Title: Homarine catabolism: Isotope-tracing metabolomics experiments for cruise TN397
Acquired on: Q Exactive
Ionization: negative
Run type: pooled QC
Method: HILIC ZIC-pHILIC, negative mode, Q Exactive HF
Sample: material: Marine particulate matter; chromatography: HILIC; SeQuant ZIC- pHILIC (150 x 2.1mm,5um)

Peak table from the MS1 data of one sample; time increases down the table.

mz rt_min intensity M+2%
88.0393 12.39 2.6e5 -
172.0095 12.39 1.1e5 -
117.0181 12.39 1.0e5 -
119.0604 12.41 1.3e5 -
230.1048 12.42 5.6e4 -
232.0840 12.42 4.9e4 -
187.9874 12.42 4.2e4 -
61.0268 12.44 7.9e4 -
115.0026 12.44 7.2e4 -
133.0325 12.44 7.1e4 -
94.9630 12.44 4.6e4 -
108.0322 12.44 4.0e4 -
244.0592 12.45 7.9e4 -
61.0041 12.45 6.2e4 -
125.0710 12.45 6.0e4 -
68.0242 12.45 5.6e4 -
109.0509 12.45 3.9e4 -
124.0072 12.45 3.9e4 -
116.0244 12.47 3.1e5 -
119.0241 12.47 2.1e5 -
213.0887 12.47 9.0e4 -
214.0806 12.47 8.9e4 -
169.0513 12.47 8.5e4 -
176.0458 12.47 7.0e4 -
158.0545 12.47 6.0e4 -
118.0036 12.47 5.9e4 -
147.0555 12.47 4.9e4 -
92.0130 12.47 4.8e4 -
172.0509 12.47 4.3e4 -
429.1256 12.48 6.6e4 -
182.0579 12.48 5.2e4 -
82.9598 12.52 6.7e4 -
83.0320 12.52 5.7e4 -
199.1698 12.52 4.2e4 -
237.0892 12.53 5.9e4 -
112.0505 12.53 5.6e4 -
131.0433 12.53 4.7e4 -
114.0186 12.55 2.1e5 -
146.0544 12.55 8.9e4 -
61.0016 12.56 1.2e5 -
61.9982 12.58 1.2e5 -
243.0999 12.58 6.0e4 -
228.0698 12.58 5.5e4 -
165.0407 12.58 4.5e4 -
186.0779 12.59 3.3e5 -
165.0775 12.59 1.6e5 -
201.0778 12.59 1.4e5 -
183.0670 12.59 1.1e5 -
115.0058 12.59 6.9e4 -
162.0302 12.59 6.1e4 -
66.0166 12.59 5.7e4 -
112.0029 12.59 5.1e4 -
152.0821 12.59 4.2e4 -
133.0591 12.61 1.4e5 -
108.0385 12.61 1.3e5 -
164.0822 12.61 1.3e5 -
72.9919 12.61 1.2e5 -
203.0934 12.61 8.7e4 -
204.0886 12.61 8.3e4 -
164.0652 12.61 7.1e4 -
123.0302 12.61 6.7e4 -
123.0666 12.61 6.3e4 -
119.0434 12.61 5.7e4 -
137.0711 12.61 5.6e4 -
156.9425 12.61 5.0e4 -
170.9962 12.61 3.6e4 -
107.0240 12.62 4.7e5 -
65.9973 12.62 4.4e5 -
97.0396 12.62 4.4e5 -
108.0192 12.62 4.1e5 -
138.0664 12.62 3.6e5 -
69.0082 12.62 3.0e5 -
134.0713 12.62 2.5e5 -
160.0509 12.62 2.1e5 -
135.0666 12.62 1.7e5 -
161.0825 12.62 1.6e5 -
138.0300 12.62 1.5e5 -
94.0035 12.62 1.5e5 -
162.0777 12.62 1.3e5 -
129.0296 12.62 9.5e4 -
100.0029 12.62 9.3e4 -
132.0193 12.62 8.4e4 -
158.0352 12.62 7.9e4 -
211.0734 12.62 6.7e4 -
108.0323 12.62 6.1e4 -
187.0732 12.62 5.7e4 -
124.0587 12.62 5.2e4 -
178.0728 12.62 5.2e4 -
76.0028 12.64 3.2e5 -
116.9275 12.64 2.1e5 -
210.0591 12.64 1.1e5 -
191.0568 12.64 1.0e5 -
149.0347 12.64 6.3e4 -
207.0884 12.64 6.0e4 -
164.0571 12.64 5.7e4 -
217.0725 12.64 4.5e4 -
96.0317 12.64 4.2e4 -
173.0825 12.65 2.0e5 -
113.0346 12.65 1.9e5 -
152.0457 12.65 1.8e5 -
